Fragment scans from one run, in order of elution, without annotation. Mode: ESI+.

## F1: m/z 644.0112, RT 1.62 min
```text
131.9642; I=11
185.0926; I=9
393.9648; I=12
457.9970; I=9
518.0016; I=15
519.9849; I=10
582.0311; I=16
602.0198; I=79
603.0219; I=16
604.0114; I=11
617.9642; I=11
637.9757; I=14
641.0133; I=11
644.0107; I=100
```

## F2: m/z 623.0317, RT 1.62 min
```text
331.9535; I=13
351.9590; I=8
393.9699; I=21
413.9755; I=14
415.9727; I=15
455.9856; I=21
457.9819; I=8
475.9919; I=21
477.9886; I=37
540.0052; I=100
541.0054; I=11
558.0156; I=33
559.0170; I=5
623.0300; I=95
```

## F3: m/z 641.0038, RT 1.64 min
```text
541.0319; I=5
562.0174; I=4
602.0233; I=100
603.0197; I=12
632.0070; I=5
641.0054; I=11
```

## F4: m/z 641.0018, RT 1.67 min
```text
244.9316; I=4
313.0224; I=4
455.9935; I=6
477.9994; I=6
540.9971; I=4
582.0185; I=6
601.9321; I=6
602.0214; I=100
603.0348; I=15
622.0341; I=5
```

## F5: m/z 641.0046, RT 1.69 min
```text
287.9553; I=5
341.1195; I=4
352.9598; I=4
393.9892; I=5
484.9480; I=4
517.9910; I=7
519.0154; I=11
540.0316; I=8
554.7013; I=4
582.0283; I=7
602.0249; I=100
603.0237; I=10
619.9538; I=4
622.0350; I=5
```

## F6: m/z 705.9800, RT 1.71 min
```text
175.0309; I=5
339.2341; I=7
355.2170; I=6
562.0114; I=8
582.0214; I=14
602.0216; I=45
603.0208; I=10
624.0283; I=6
643.9597; I=8
644.0118; I=100
645.0206; I=15
646.0257; I=8
685.9850; I=8
705.9857; I=62
```

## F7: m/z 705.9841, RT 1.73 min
```text
393.9836; I=8
518.0054; I=9
540.0256; I=10
582.0225; I=19
586.0187; I=9
602.0260; I=52
603.0492; I=9
622.0279; I=21
637.9799; I=10
643.9500; I=9
644.0130; I=100
645.0353; I=11
685.9959; I=17
705.9807; I=65
```

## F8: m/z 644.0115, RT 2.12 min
```text
204.9893; I=8
310.9882; I=7
371.9671; I=9
373.9560; I=8
519.9984; I=12
538.0046; I=13
582.0184; I=33
583.0242; I=12
602.0264; I=100
603.0167; I=16
622.0355; I=10
637.9646; I=8
639.9939; I=8
644.0173; I=96
```

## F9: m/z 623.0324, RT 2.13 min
```text
331.9518; I=10
351.9584; I=9
393.9691; I=21
413.9738; I=15
415.9717; I=14
455.9864; I=19
457.9806; I=5
475.9915; I=21
477.9869; I=41
478.9869; I=6
540.0034; I=100
541.0056; I=11
558.0143; I=32
623.0302; I=100
```

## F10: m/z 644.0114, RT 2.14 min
```text
337.2068; I=6
373.9596; I=9
378.9789; I=6
455.9868; I=8
518.0358; I=11
540.0020; I=7
562.0060; I=6
581.9999; I=13
602.0186; I=55
603.0288; I=15
619.9509; I=7
637.9829; I=10
641.0082; I=7
644.0065; I=100
```

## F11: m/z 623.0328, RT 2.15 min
```text
289.9438; I=7
331.9526; I=11
351.9592; I=8
393.9698; I=21
413.9750; I=14
415.9729; I=13
455.9875; I=21
457.9840; I=7
475.9942; I=22
477.9900; I=36
540.0073; I=100
541.0086; I=13
558.0182; I=34
623.0320; I=97
```

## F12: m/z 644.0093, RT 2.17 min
```text
248.9821; I=7
254.0528; I=8
354.1261; I=7
359.0967; I=8
407.3552; I=7
455.9702; I=8
518.0073; I=17
520.0142; I=8
538.0157; I=8
582.0192; I=15
602.0248; I=78
603.0340; I=23
641.0234; I=12
644.0160; I=100
```

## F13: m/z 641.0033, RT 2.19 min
```text
377.0750; I=7
410.7278; I=7
455.9753; I=9
518.0070; I=7
518.0401; I=10
537.9615; I=6
540.0106; I=12
562.0343; I=7
579.0150; I=7
582.0105; I=7
602.0226; I=100
602.9878; I=15
603.0232; I=16
641.0040; I=15
```

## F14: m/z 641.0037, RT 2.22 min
```text
216.1100; I=6
271.0399; I=6
336.9613; I=5
337.2032; I=7
337.9146; I=7
387.0403; I=5
455.9812; I=5
562.0234; I=6
579.2548; I=5
579.5909; I=7
582.0150; I=18
602.0283; I=100
603.0159; I=9
603.0528; I=9
```

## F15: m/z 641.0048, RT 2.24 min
```text
341.2116; I=4
538.0106; I=4
540.0029; I=9
541.9960; I=6
582.0085; I=4
602.0260; I=100
603.0167; I=11
637.9662; I=5
641.0023; I=5
```

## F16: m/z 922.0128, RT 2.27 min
```text
115.0405; I=7
301.0748; I=32
301.1422; I=6
302.0832; I=10
318.2040; I=5
414.0323; I=5
445.1920; I=9
486.1405; I=5
680.5872; I=5
766.9896; I=5
922.0119; I=100
```

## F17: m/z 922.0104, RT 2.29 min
```text
288.0993; I=6
292.0719; I=5
301.0710; I=95
302.0785; I=9
354.8499; I=7
374.0840; I=5
431.9713; I=6
485.2047; I=6
594.2234; I=6
622.0289; I=5
738.5092; I=5
788.0206; I=6
789.9936; I=5
922.0089; I=100
```

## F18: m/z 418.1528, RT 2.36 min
```text
159.0809; I=24
159.1194; I=14
173.1340; I=18
175.0744; I=23
199.1089; I=26
203.0725; I=53
204.0738; I=15
217.1217; I=48
221.0821; I=100
222.0850; I=17
227.1100; I=21
245.1157; I=28
277.0899; I=19
295.0994; I=15
```

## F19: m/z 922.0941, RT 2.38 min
```text
226.0291; I=5
301.0723; I=100
302.0774; I=17
303.0707; I=11
```

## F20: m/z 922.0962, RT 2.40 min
```text
301.0725; I=100
302.0742; I=11
303.0650; I=8
```

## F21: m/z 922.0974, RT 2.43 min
```text
301.0715; I=100
302.0767; I=19
303.0668; I=5
```

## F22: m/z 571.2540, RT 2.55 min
```text
293.1718; I=47
294.1775; I=12
301.0723; I=100
302.0748; I=13
```

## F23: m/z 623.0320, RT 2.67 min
```text
289.9434; I=8
331.9534; I=12
351.9606; I=9
353.9554; I=6
393.9711; I=23
413.9767; I=16
415.9725; I=14
455.9870; I=21
475.9936; I=23
477.9898; I=38
540.0062; I=100
541.0081; I=13
558.0172; I=35
623.0327; I=93
```

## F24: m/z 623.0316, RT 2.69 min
```text
289.9430; I=5
331.9539; I=11
351.9608; I=7
393.9719; I=21
413.9797; I=12
415.9736; I=15
455.9878; I=18
457.9823; I=5
475.9946; I=22
477.9906; I=37
540.0067; I=100
541.0109; I=12
558.0182; I=34
623.0323; I=98
```

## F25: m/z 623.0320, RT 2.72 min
```text
289.9435; I=7
331.9513; I=12
351.9591; I=10
393.9685; I=27
413.9751; I=14
415.9702; I=15
455.9836; I=23
457.9804; I=7
475.9893; I=25
477.9852; I=41
540.0025; I=100
541.0052; I=13
558.0117; I=34
623.0291; I=79
```

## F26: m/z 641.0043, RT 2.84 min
```text
116.1092; I=10
170.0868; I=8
172.1115; I=8
184.0994; I=7
196.1161; I=8
213.1210; I=15
241.1555; I=8
246.0049; I=8
286.1428; I=8
385.0933; I=8
602.0192; I=100
603.0222; I=20
622.0240; I=20
641.0108; I=14
```

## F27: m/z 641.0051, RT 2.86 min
```text
168.0611; I=7
195.1134; I=7
205.0972; I=10
253.0664; I=7
310.1707; I=12
336.9548; I=9
359.1682; I=7
480.1223; I=8
540.0219; I=14
594.1088; I=7
602.0273; I=100
603.0319; I=27
630.9799; I=8
640.9971; I=30
```

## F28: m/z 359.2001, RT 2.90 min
```text
110.0718; I=60
116.0728; I=32
130.0869; I=20
138.0664; I=21
166.0611; I=73
201.1252; I=18
213.1230; I=42
220.1112; I=39
233.1397; I=29
249.1366; I=17
261.1315; I=58
267.1437; I=40
279.1442; I=40
295.1371; I=100
```

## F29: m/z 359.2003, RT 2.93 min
```text
110.0722; I=48
116.0717; I=33
130.0874; I=18
138.0668; I=25
166.0606; I=100
201.1230; I=64
213.1268; I=40
220.1075; I=38
233.1403; I=49
251.1504; I=18
261.1342; I=66
267.1452; I=38
279.1430; I=66
295.1393; I=91
```

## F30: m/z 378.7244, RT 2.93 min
```text
110.0725; I=25
116.0701; I=16
166.0628; I=22
205.0603; I=18
210.1415; I=15
213.1198; I=33
220.1033; I=13
237.1365; I=50
251.1566; I=20
261.1346; I=34
279.1429; I=51
350.2204; I=100
376.1991; I=77
377.1916; I=13
```

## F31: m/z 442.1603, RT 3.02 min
```text
166.0507; I=100
167.0529; I=12
178.0505; I=5
186.0905; I=51
187.1021; I=8
204.0655; I=21
205.0680; I=6
213.1291; I=7
232.0570; I=7
249.0876; I=6
249.1321; I=5
```

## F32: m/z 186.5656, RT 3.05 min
```text
121.1041; I=33
137.0190; I=32
137.0673; I=33
140.9991; I=33
141.9978; I=32
145.0323; I=45
154.0379; I=100
156.0377; I=41
157.0242; I=33
157.0869; I=34
158.0729; I=38
166.0536; I=56
169.0047; I=43
172.1166; I=35
```

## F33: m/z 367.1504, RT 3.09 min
```text
151.0387; I=5
190.0498; I=17
208.0612; I=100
209.0641; I=11
218.0472; I=8
```

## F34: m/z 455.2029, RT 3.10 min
```text
120.0849; I=8
132.0823; I=50
133.0885; I=5
178.0868; I=100
179.0897; I=13
180.1015; I=5
278.1031; I=13
291.1653; I=6
296.1125; I=92
297.1172; I=16
455.1974; I=5
```

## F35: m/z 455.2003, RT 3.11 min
```text
120.0837; I=8
130.0665; I=5
132.0824; I=51
178.0874; I=100
179.0918; I=9
180.1027; I=7
278.1017; I=16
291.1727; I=9
296.1133; I=86
297.1162; I=14
455.2051; I=4
```

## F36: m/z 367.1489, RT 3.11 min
```text
151.0403; I=6
178.0501; I=6
190.0504; I=17
208.0613; I=100
209.0654; I=11
218.0454; I=14
236.0551; I=4
```

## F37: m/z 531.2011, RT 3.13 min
```text
178.0850; I=38
199.1118; I=31
213.1234; I=100
217.0844; I=32
217.1228; I=38
245.1179; I=36
249.0544; I=23
263.1250; I=21
320.1331; I=32
321.1288; I=33
338.1394; I=21
348.1267; I=25
366.1363; I=64
384.1461; I=73
```

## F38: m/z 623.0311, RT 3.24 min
```text
289.9420; I=8
331.9510; I=13
351.9585; I=12
393.9678; I=25
413.9743; I=18
415.9695; I=15
455.9846; I=23
457.9775; I=7
475.9883; I=25
477.9853; I=43
540.0011; I=100
541.0035; I=13
558.0131; I=35
623.0286; I=98
```

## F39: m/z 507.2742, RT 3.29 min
```text
154.0669; I=6
183.0943; I=5
221.1040; I=6
225.1418; I=5
235.1227; I=5
236.1273; I=7
237.1365; I=7
239.1153; I=8
253.1324; I=25
254.1429; I=100
255.1462; I=18
507.2803; I=25
```

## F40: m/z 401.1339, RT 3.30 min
```text
131.0838; I=6
140.0735; I=6
146.0632; I=6
180.0647; I=7
217.1205; I=6
221.0713; I=9
250.0764; I=6
252.1493; I=6
256.1038; I=8
268.0979; I=100
269.0978; I=17
284.0816; I=6
293.0726; I=6
302.0960; I=12
```

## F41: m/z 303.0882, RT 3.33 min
```text
164.0287; I=21
217.0546; I=17
221.1096; I=19
222.1170; I=17
230.0625; I=35
235.0889; I=49
244.0565; I=25
249.1044; I=49
250.1122; I=100
251.1165; I=15
257.0863; I=22
270.0583; I=47
272.0526; I=22
285.0810; I=27
```

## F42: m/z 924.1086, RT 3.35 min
```text
285.0775; I=12
287.0774; I=4
303.0890; I=100
304.0982; I=12
305.0844; I=27
622.0302; I=35
623.0432; I=6
922.0169; I=16
```

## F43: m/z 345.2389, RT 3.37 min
```text
114.1290; I=100
115.1324; I=9
120.0817; I=22
175.1189; I=16
185.1027; I=14
233.1645; I=30
234.1667; I=4
261.1613; I=8
271.1775; I=7
288.2000; I=11
```

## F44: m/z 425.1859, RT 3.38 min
```text
262.0848; I=8
271.0903; I=10
290.1174; I=100
291.1201; I=8
299.1229; I=74
300.1250; I=6
425.1857; I=46
```

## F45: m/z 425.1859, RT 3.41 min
```text
262.0832; I=8
271.0901; I=15
271.1442; I=8
290.1182; I=100
291.1225; I=6
299.1233; I=79
300.1268; I=4
425.1879; I=29
```

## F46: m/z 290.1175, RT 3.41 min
```text
233.0480; I=11
236.0558; I=100
242.0524; I=26
243.0592; I=4
262.0864; I=14
271.0918; I=10
290.1203; I=11
```

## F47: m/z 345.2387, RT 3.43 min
```text
114.1292; I=100
115.1307; I=7
120.0833; I=15
175.1198; I=16
185.1026; I=9
233.1640; I=21
234.1695; I=4
261.1578; I=5
271.1737; I=4
288.2022; I=10
```

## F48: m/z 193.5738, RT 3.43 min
```text
105.0704; I=19
106.0671; I=20
107.0477; I=29
107.0876; I=22
125.0917; I=19
127.0317; I=21
128.0592; I=20
135.0447; I=100
136.0208; I=26
154.0420; I=30
158.0986; I=19
170.8939; I=20
178.0504; I=24
188.9720; I=19
```

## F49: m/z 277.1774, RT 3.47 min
```text
123.0418; I=5
166.0497; I=74
178.0500; I=100
192.0711; I=4
193.0485; I=6
201.1656; I=4
234.1131; I=59
277.1774; I=90
```

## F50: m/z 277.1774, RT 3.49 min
```text
105.0712; I=5
123.0472; I=5
166.0498; I=56
178.0501; I=97
234.1132; I=61
277.1764; I=100
```

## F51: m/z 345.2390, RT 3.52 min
```text
100.1136; I=100
101.1187; I=5
114.1289; I=17
120.0816; I=23
128.1041; I=7
143.0807; I=6
156.1005; I=8
175.1198; I=22
185.0993; I=19
203.0947; I=5
233.1610; I=17
247.1806; I=7
261.1570; I=6
302.2152; I=19
```

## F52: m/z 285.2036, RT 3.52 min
```text
107.0780; I=2
112.0830; I=3
154.0250; I=3
159.0818; I=3
182.0678; I=3
184.1289; I=2
202.1052; I=12
213.0721; I=2
216.1059; I=8
227.0732; I=5
230.0648; I=2
263.0093; I=2
266.1702; I=3
285.2043; I=100
```

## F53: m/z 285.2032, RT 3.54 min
```text
109.1068; I=5
123.1160; I=6
136.0947; I=5
145.0511; I=8
146.0549; I=10
167.0841; I=7
175.1142; I=8
185.0725; I=21
195.0605; I=5
203.1080; I=5
204.0668; I=5
216.1064; I=9
221.1335; I=6
285.2045; I=100
```

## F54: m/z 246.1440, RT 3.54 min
```text
154.0635; I=56
166.0657; I=48
167.0698; I=46
168.0803; I=33
181.0861; I=32
182.0856; I=100
183.0911; I=55
192.0811; I=69
195.0913; I=28
207.1060; I=40
223.1218; I=58
237.1393; I=43
238.1469; I=56
239.1157; I=28
```

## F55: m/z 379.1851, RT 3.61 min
```text
166.0498; I=8
178.0508; I=20
204.0645; I=4
220.0634; I=5
220.0972; I=100
221.0988; I=10
222.0746; I=5
234.1117; I=30
235.1184; I=4
```

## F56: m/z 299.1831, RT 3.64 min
```text
100.1157; I=15
123.0778; I=12
137.0655; I=9
145.0539; I=13
165.0771; I=12
182.0812; I=9
188.1454; I=10
193.0917; I=9
202.0970; I=9
209.1165; I=12
275.0854; I=20
293.0880; I=9
297.1966; I=9
299.1810; I=100
```

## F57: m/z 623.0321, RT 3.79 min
```text
289.9407; I=6
331.9528; I=12
351.9597; I=9
393.9704; I=25
413.9763; I=15
415.9731; I=13
455.9867; I=21
457.9830; I=6
475.9931; I=22
477.9887; I=40
540.0063; I=100
541.0080; I=12
558.0167; I=34
623.0322; I=99
```

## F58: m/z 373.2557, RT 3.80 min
```text
105.0762; I=7
109.0460; I=7
120.0841; I=14
123.1185; I=12
147.1191; I=10
202.1093; I=11
204.9779; I=9
221.0947; I=8
252.0688; I=7
255.1291; I=8
282.0762; I=9
287.9509; I=8
355.1894; I=9
373.2579; I=100
```

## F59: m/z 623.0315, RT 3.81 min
```text
289.9427; I=6
331.9528; I=13
351.9592; I=8
393.9701; I=23
413.9751; I=15
415.9710; I=15
455.9878; I=20
457.9828; I=7
475.9927; I=23
477.9885; I=42
540.0053; I=100
541.0111; I=13
558.0157; I=35
623.0327; I=97
```

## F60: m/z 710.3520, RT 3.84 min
```text
213.1236; I=58
214.1248; I=8
220.0958; I=77
221.0981; I=12
248.0906; I=99
249.0908; I=17
357.1530; I=9
385.1490; I=100
386.1523; I=37
470.2461; I=16
498.2345; I=37
499.2390; I=12
622.0206; I=9
710.3563; I=9
```

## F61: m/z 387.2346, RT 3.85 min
```text
115.0424; I=5
142.0380; I=5
149.0538; I=4
173.0784; I=29
184.0771; I=5
192.1819; I=5
207.1142; I=4
209.0347; I=5
231.1261; I=5
281.1406; I=4
285.2308; I=4
369.2181; I=11
385.2237; I=4
387.2331; I=100
```

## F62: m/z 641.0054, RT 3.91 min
```text
227.1802; I=9
251.1265; I=8
278.1699; I=9
283.0626; I=9
316.1249; I=8
371.2343; I=8
477.2875; I=8
513.5132; I=8
540.0213; I=10
554.2416; I=8
564.2002; I=8
602.0286; I=100
603.0182; I=20
604.0362; I=8
```

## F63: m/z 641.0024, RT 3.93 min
```text
222.1007; I=6
287.1235; I=7
299.1501; I=7
317.1120; I=8
323.1851; I=11
382.0921; I=7
518.0040; I=13
540.0096; I=8
582.0044; I=9
602.0242; I=100
602.9689; I=7
603.0453; I=10
637.9983; I=7
641.0072; I=23
```

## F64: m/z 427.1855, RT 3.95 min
```text
165.0213; I=5
178.0500; I=38
179.0469; I=5
192.0650; I=15
222.0384; I=5
234.1109; I=62
235.1150; I=7
248.0693; I=5
264.0599; I=5
266.0430; I=8
266.0806; I=100
267.0850; I=14
268.1001; I=8
278.0991; I=6
```

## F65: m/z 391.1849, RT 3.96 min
```text
166.0497; I=6
178.0500; I=61
192.0635; I=16
222.0390; I=6
232.0952; I=8
234.1124; I=100
235.1140; I=5
```

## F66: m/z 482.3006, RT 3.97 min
```text
126.0906; I=5
162.1320; I=5
190.1603; I=4
375.2054; I=9
379.1966; I=5
393.2180; I=13
394.2163; I=5
397.2112; I=4
433.2459; I=96
434.2496; I=30
451.2571; I=100
452.2631; I=22
482.2991; I=41
```

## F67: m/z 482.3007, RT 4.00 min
```text
190.1595; I=16
202.1607; I=11
268.0948; I=8
375.2130; I=7
379.2042; I=10
393.2164; I=16
398.2122; I=8
433.2463; I=78
434.2520; I=23
435.2525; I=12
451.2552; I=100
452.2597; I=30
453.2658; I=8
482.2992; I=65
```

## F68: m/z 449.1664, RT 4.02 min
```text
100.1112; I=5
140.0718; I=5
145.0283; I=14
149.0597; I=5
149.1004; I=6
177.0587; I=20
178.0576; I=4
269.0586; I=6
290.0690; I=5
318.0771; I=7
336.0839; I=100
337.0828; I=16
351.2325; I=5
449.1707; I=29
```

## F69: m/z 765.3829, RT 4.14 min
```text
137.0718; I=5
147.0741; I=16
207.1076; I=4
234.1190; I=4
244.1294; I=100
245.1283; I=7
246.1231; I=4
268.0966; I=24
296.0916; I=63
297.0922; I=17
409.1733; I=24
410.1814; I=7
419.1725; I=6
763.4202; I=4
```

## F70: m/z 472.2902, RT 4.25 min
```text
95.0882; I=11
101.0284; I=13
123.1182; I=15
145.0503; I=11
159.0661; I=26
201.1140; I=9
202.1083; I=35
216.1237; I=100
258.1696; I=47
259.1714; I=15
324.2242; I=11
325.2150; I=15
371.2126; I=38
472.2954; I=13
```

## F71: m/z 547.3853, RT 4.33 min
```text
98.0909; I=7
114.1287; I=100
145.0309; I=9
151.1473; I=7
219.0597; I=12
223.0255; I=8
262.2018; I=9
289.1902; I=19
290.1938; I=8
309.1830; I=8
402.2677; I=15
420.2903; I=10
494.0109; I=12
545.3377; I=7
```

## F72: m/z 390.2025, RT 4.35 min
```text
123.1166; I=6
128.0722; I=6
149.0239; I=15
164.0339; I=6
214.1316; I=7
250.1180; I=7
258.1457; I=8
268.0952; I=100
277.1893; I=7
278.0955; I=6
296.0856; I=9
335.1148; I=7
342.1630; I=7
388.2338; I=6
```

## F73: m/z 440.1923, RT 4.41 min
```text
117.0361; I=11
145.0289; I=51
146.0312; I=12
149.0615; I=5
163.0360; I=7
177.0561; I=100
178.0577; I=8
193.0839; I=4
239.1852; I=4
308.0659; I=14
351.0859; I=9
422.1600; I=4
```

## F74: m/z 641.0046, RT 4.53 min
```text
167.0437; I=9
171.1227; I=10
174.0678; I=9
177.0464; I=13
247.1281; I=10
341.0896; I=13
353.1703; I=10
356.1750; I=9
455.9720; I=15
543.2498; I=9
587.2194; I=9
602.0189; I=100
603.0268; I=23
639.3592; I=10
```

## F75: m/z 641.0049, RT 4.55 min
```text
131.0884; I=8
142.9636; I=8
157.9991; I=9
177.0505; I=10
218.1260; I=10
296.0899; I=8
313.1710; I=12
451.2402; I=8
472.2142; I=8
562.0020; I=12
602.0270; I=100
603.0213; I=16
622.0229; I=9
637.2266; I=7
```

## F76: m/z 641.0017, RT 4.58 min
```text
177.0587; I=20
199.1685; I=12
213.1321; I=22
234.1141; I=24
235.1165; I=16
263.1438; I=35
264.1380; I=13
304.1288; I=11
375.2146; I=11
387.2034; I=11
582.0135; I=12
602.0221; I=100
603.0312; I=16
637.9650; I=21
```

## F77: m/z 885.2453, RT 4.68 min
```text
145.0329; I=9
170.0583; I=6
177.0561; I=17
199.0336; I=12
247.1181; I=6
263.0486; I=5
343.0792; I=41
344.0831; I=6
353.2157; I=8
453.2286; I=5
579.1426; I=8
597.1597; I=7
712.5359; I=6
885.2459; I=100
```

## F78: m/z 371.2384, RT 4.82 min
```text
107.0884; I=7
123.1200; I=7
125.9924; I=6
136.0627; I=20
173.0828; I=7
187.0568; I=6
221.0581; I=5
247.9335; I=9
269.9340; I=7
317.6989; I=5
324.1294; I=6
341.2363; I=8
353.2323; I=25
371.2412; I=100
```

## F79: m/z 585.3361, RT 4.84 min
```text
123.1189; I=17
145.0502; I=11
159.0653; I=9
202.1069; I=56
203.1122; I=8
216.1247; I=100
228.1258; I=11
324.2133; I=32
325.2173; I=9
331.1838; I=8
371.2180; I=57
372.2170; I=10
397.2415; I=7
585.3352; I=19
```

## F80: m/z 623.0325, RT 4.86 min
```text
289.9431; I=6
331.9525; I=12
351.9596; I=9
393.9689; I=22
413.9771; I=15
415.9718; I=14
455.9878; I=19
457.9854; I=6
475.9938; I=22
477.9893; I=37
540.0068; I=100
541.0095; I=12
558.0182; I=33
623.0337; I=90
```

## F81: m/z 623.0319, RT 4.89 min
```text
289.9426; I=6
331.9540; I=11
351.9593; I=7
393.9698; I=21
413.9759; I=17
415.9727; I=14
455.9864; I=20
457.9822; I=6
475.9939; I=22
477.9889; I=37
540.0053; I=100
541.0076; I=12
558.0156; I=32
623.0311; I=87
```

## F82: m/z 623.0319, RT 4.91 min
```text
289.9418; I=6
331.9524; I=11
351.9573; I=9
393.9698; I=21
413.9757; I=15
415.9712; I=14
455.9867; I=20
457.9823; I=6
475.9943; I=21
477.9876; I=38
540.0057; I=90
541.0082; I=12
558.0154; I=31
623.0316; I=100
```

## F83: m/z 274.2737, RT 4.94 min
```text
106.0845; I=19
107.0888; I=9
140.9172; I=5
145.0638; I=5
164.1386; I=6
170.0940; I=8
189.1366; I=6
212.1166; I=6
215.1497; I=6
230.2569; I=8
243.0496; I=7
256.2628; I=43
258.2671; I=7
274.2724; I=100
```

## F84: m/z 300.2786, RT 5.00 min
```text
103.0732; I=7
123.1193; I=9
127.0729; I=6
140.1444; I=100
146.0772; I=9
165.1660; I=7
208.1714; I=7
209.1508; I=22
221.1365; I=8
227.1849; I=7
235.1722; I=15
252.9231; I=7
257.0842; I=7
298.3073; I=14
```

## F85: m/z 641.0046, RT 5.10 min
```text
119.0802; I=14
125.1031; I=12
168.0502; I=17
176.1257; I=13
231.1434; I=13
241.0671; I=12
323.0462; I=21
340.1295; I=13
351.1467; I=13
368.9717; I=13
561.3242; I=14
602.0183; I=100
603.0193; I=16
641.0042; I=16
```

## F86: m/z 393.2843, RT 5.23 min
```text
209.1270; I=6
218.1292; I=4
275.1802; I=6
292.1984; I=12
293.1814; I=7
302.1843; I=17
358.2469; I=5
376.2571; I=100
377.2611; I=20
378.2802; I=4
```

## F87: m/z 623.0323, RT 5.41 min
```text
289.9443; I=6
331.9534; I=11
351.9600; I=8
393.9699; I=21
413.9759; I=15
415.9724; I=15
455.9859; I=20
457.9822; I=6
475.9939; I=21
477.9894; I=37
540.0056; I=98
541.0083; I=11
558.0174; I=31
623.0318; I=100
```

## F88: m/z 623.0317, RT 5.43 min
```text
289.9435; I=7
331.9538; I=12
351.9601; I=9
393.9716; I=23
413.9777; I=14
415.9730; I=14
455.9875; I=21
457.9814; I=8
475.9937; I=23
477.9902; I=43
540.0065; I=100
541.0089; I=12
558.0173; I=38
623.0326; I=96
```

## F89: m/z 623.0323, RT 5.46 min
```text
289.9440; I=7
331.9536; I=10
351.9595; I=8
353.9526; I=5
393.9700; I=25
413.9759; I=17
415.9715; I=14
455.9868; I=17
475.9927; I=23
477.9893; I=40
540.0054; I=100
541.0085; I=12
558.0167; I=32
623.0302; I=98
```

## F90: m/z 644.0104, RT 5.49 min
```text
167.0839; I=5
282.2880; I=9
300.2884; I=12
305.0027; I=7
318.2999; I=32
319.3021; I=16
331.1927; I=22
333.1875; I=6
335.2219; I=100
336.2233; I=24
337.2374; I=22
340.2856; I=7
602.0336; I=12
644.0182; I=9
```

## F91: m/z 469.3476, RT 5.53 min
```text
117.0696; I=4
121.1034; I=4
133.0649; I=5
149.1063; I=4
151.1553; I=5
159.1137; I=7
175.1534; I=11
185.0742; I=5
189.1639; I=13
259.2160; I=6
273.1765; I=4
314.2223; I=5
409.2688; I=4
469.3472; I=100
```

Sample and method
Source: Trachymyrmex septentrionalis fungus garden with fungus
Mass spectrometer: maXis
Material: fungus garden
Extract: dichloromethane-methanol 2:1
Method: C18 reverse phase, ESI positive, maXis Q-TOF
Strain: JKS1884
Dataset: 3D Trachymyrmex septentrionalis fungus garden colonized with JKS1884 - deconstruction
